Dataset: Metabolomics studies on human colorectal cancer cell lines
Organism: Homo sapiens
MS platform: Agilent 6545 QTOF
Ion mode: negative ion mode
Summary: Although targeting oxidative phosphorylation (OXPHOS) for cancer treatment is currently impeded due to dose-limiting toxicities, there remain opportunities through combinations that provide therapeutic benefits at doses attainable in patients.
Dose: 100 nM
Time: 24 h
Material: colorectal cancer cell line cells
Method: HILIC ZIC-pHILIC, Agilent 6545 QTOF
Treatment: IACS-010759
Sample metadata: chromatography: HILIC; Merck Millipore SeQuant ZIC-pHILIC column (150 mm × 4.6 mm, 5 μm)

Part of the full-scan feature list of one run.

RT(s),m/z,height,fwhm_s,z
835,166.070,4.4e3,208,-
835,156.949,2.2e3,6,-
836,435.106,3.5e3,8,-
836,258.940,3.3e3,57,-
838,233.097,2.4e3,12,-
838,159.081,9.4e3,22,-
838,143.046,4.8e3,21,-
838,144.061,2.2e3,101,-
839,296.073,6.8e3,18,-
839,253.019,2.3e3,17,-
840,143.061,2.6e3,9,-
840,115.076,2.4e3,27,-
841,233.078,5.6e3,20,-
841,105.019,3.4e3,21,-
841,247.454,2.3e3,5,-
841,338.971,2.1e3,76,-
842,117.075,6.6e3,22,-
842,296.093,3.2e3,18,-
842,329.115,2.2e3,55,-
843,290.057,2.2e3,20,-
844,156.065,2.6e3,17,-
844,197.958,2.3e3,26,-
845,149.060,8.3e3,20,-
845,255.132,3.1e3,16,-
846,222.043,2.3e3,13,-
846,156.947,2.2e3,14,-
846,261.146,2.1e3,16,-
847,416.112,3.6e3,26,-
848,325.205,2.7e3,19,-
848,290.037,4.0e3,23,-
849,435.105,3.9e3,18,1
849,694.957,2.2e3,122,-
850,245.004,2.3e3,86,-
851,177.040,5.1e3,30,-
851,326.031,4.0e3,20,-
851,138.942,3.1e3,156,-
851,177.057,2.5e3,27,-
852,205.073,6.3e3,14,-
852,205.087,3.5e3,9,-
853,353.101,2.1e3,22,-
855,96.990,2.8e3,6,-
855,544.992,2.3e3,12,-
855,167.071,6.9e3,25,-
855,156.945,2.4e3,8,-
855,326.050,2.3e3,11,-
855,253.116,2.3e3,13,-
856,212.041,5.9e3,20,-
857,331.001,2.4e3,5,-
857,222.043,2.2e3,6,-
857,352.098,6.4e3,7,-
857,430.973,2.5e3,248,-
858,211.061,5.9e3,24,-
858,167.087,3.8e3,24,-
859,205.079,3.2e3,11,-
859,122.982,3.7e3,78,-
859,444.996,3.1e3,7,-
861,211.079,3.2e3,24,-
861,469.944,3.1e3,206,-
862,96.989,3.2e3,11,-
862,288.021,2.7e3,16,-
862,175.076,2.4e3,16,-
863,175.062,4.4e3,18,-
863,189.033,3.5e3,43,-
863,267.050,2.8e3,18,-
864,156.950,2.4e3,5,-
865,173.082,3.5e3,18,-
865,189.031,2.5e3,10,-
866,251.101,5.6e3,17,1
866,154.048,3.4e3,20,-
866,156.945,2.5e3,8,-
867,251.120,3.3e3,16,-
867,202.072,2.2e3,16,-
868,115.073,2.5e3,18,-
869,352.098,6.3e3,16,-
869,280.903,2.5e3,179,-
871,560.900,6.3e3,41,-
871,188.955,3.2e3,24,-
871,131.008,2.2e3,16,-
872,287.072,8.6e3,23,1
873,156.949,2.1e3,15,-
873,288.054,3.2e3,22,-
873,326.051,2.4e3,13,-
876,435.106,3.2e3,5,-
876,378.097,2.2e3,21,-
876,335.012,6.5e3,22,-
876,386.972,5.8e3,22,1
876,386.994,3.0e3,10,-
876,117.032,2.5e3,22,-
877,137.035,8.1e3,18,-
877,257.936,2.2e3,5,-
877,173.045,2.1e3,3,-
878,279.053,4.5e3,13,-
878,335.993,3.4e3,19,-
878,194.994,2.5e3,20,-
878,96.990,3.4e3,12,-
879,75.009,7.9e3,20,-
879,75.019,3.8e3,20,-
879,241.003,2.7e3,17,-
879,279.072,2.1e3,9,-
880,309.015,6.6e3,23,1
